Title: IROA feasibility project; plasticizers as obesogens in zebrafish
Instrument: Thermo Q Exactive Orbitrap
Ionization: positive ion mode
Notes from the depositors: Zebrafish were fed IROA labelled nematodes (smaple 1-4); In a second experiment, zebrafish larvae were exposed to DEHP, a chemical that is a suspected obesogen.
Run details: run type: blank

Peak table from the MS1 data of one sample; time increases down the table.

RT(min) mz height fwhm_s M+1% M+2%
9.72 176.107 6.1e4 3 - -
9.72 83.039 1.6e4 2 - -
9.73 250.200 4.5e4 4 - -
9.73 147.062 1.2e5 16 - -
9.73 83.517 6.8e4 1 - -
9.73 146.499 2.5e4 12 - -
9.73 293.171 2.4e4 8 - -
9.73 253.141 2.2e4 7 - -
9.74 157.122 2.8e4 7 - -
9.74 252.090 1.7e4 12 - -
9.74 199.132 1.6e4 4 - -
9.74 91.524 9.5e4 9 - -
9.74 99.014 6.4e4 8 - -
9.75 249.145 1.7e4 4 - -
9.75 111.080 1.7e4 20 - -
9.75 83.517 7.0e4 2 - -
9.75 90.506 6.0e4 6 - -
9.75 147.564 2.5e4 3 - -
9.75 73.532 6.3e4 4 - -
9.75 83.037 4.9e4 24 - -
9.75 91.528 2.9e4 55 - -
9.76 109.101 7.3e4 18 - -
9.77 167.107 2.2e4 6 - -
9.77 251.162 3.2e4 3 - -
9.78 83.517 6.7e4 3 - -
9.78 211.169 2.0e4 2 - -
9.78 149.059 6.4e4 2 - -
9.79 211.096 6.5e4 3 - -
9.79 81.014 2.4e4 3 - -
9.79 102.007 8.9e4 4 - -
9.79 82.019 3.4e4 10 - -
9.79 82.519 2.5e4 13 - -
9.79 97.028 1.8e4 2 - -
9.80 83.038 4.1e4 3 - -
9.80 186.109 2.0e4 4 - -
9.80 155.504 3.2e4 42 - -
9.80 177.113 1.9e4 2 - -
9.81 188.201 1.7e4 1 - -
9.81 73.532 6.3e4 3 - -
9.82 91.524 8.4e4 6 - -
9.82 197.117 3.9e4 4 - -
9.82 83.517 6.6e4 2 - -
9.82 70.514 3.7e4 15 - -
9.82 323.145 2.0e4 2 - -
9.82 100.011 2.0e4 5 - -
9.83 215.127 3.2e4 4 - -
9.83 295.151 2.2e4 3 - -
9.83 221.115 1.6e4 11 - -
9.85 74.096 5.9e4 21 - -
9.85 90.503 7.4e4 3 - -
9.85 173.117 7.0e4 6 - -
9.85 90.550 4.3e4 3 - -
9.85 82.019 3.9e4 8 - -
9.86 99.504 2.2e4 6 - -
9.86 83.517 5.8e4 1 - -
9.86 150.559 2.8e4 2 - -
9.87 203.127 1.2e5 2 11 -
9.87 73.532 6.2e4 3 - -
9.87 139.111 3.7e4 3 - -
9.87 162.067 9.0e4 2 15 -
9.87 226.049 1.7e4 5 - -
9.88 216.195 1.9e4 1 - -
9.89 155.078 2.1e4 2 - -
9.89 126.005 2.0e4 61 - -
9.89 171.138 7.6e4 2 - -
9.89 327.217 6.2e4 2 25 -
9.89 153.127 5.6e4 2 - -
9.89 77.998 3.6e4 11 - -
9.91 73.532 6.4e4 2 - -
9.92 99.014 5.9e4 13 - -
9.92 139.075 1.7e4 10 - -
9.93 251.162 4.0e4 2 - -
9.93 211.169 1.8e4 2 - -
9.93 425.311 3.8e4 5 34 -
9.93 153.054 1.7e4 6 - -
9.94 442.336 1.1e5 5 26 -
9.94 447.293 3.9e4 5 31 -
9.95 139.497 3.3e4 32 - -
9.95 255.121 3.0e4 3 - -
9.95 141.127 3.0e4 9 - -
9.96 205.158 6.6e4 4 - -
9.96 153.091 1.9e4 17 - -
9.96 98.008 1.8e4 4 - -
9.96 181.093 2.4e4 3 32 -
9.97 187.147 2.8e4 3 - -
9.97 99.080 1.6e4 8 - -
9.98 99.055 1.0e5 15 - -
9.98 100.014 1.8e4 1 - -
9.98 152.016 5.8e4 7 - -
9.98 99.504 2.3e4 9 - -
9.99 108.518 2.4e4 4 - -
9.99 123.055 1.6e4 11 - -
9.99 70.514 3.2e4 11 - -
9.99 99.557 2.4e4 17 - -
9.99 89.008 2.0e4 1 - -
9.99 167.070 1.8e4 3 - -
10.00 222.147 3.9e4 11 - -
10.00 73.532 6.4e4 4 - -
10.00 83.517 6.2e4 2 - -
10.00 186.149 4.7e4 18 - -
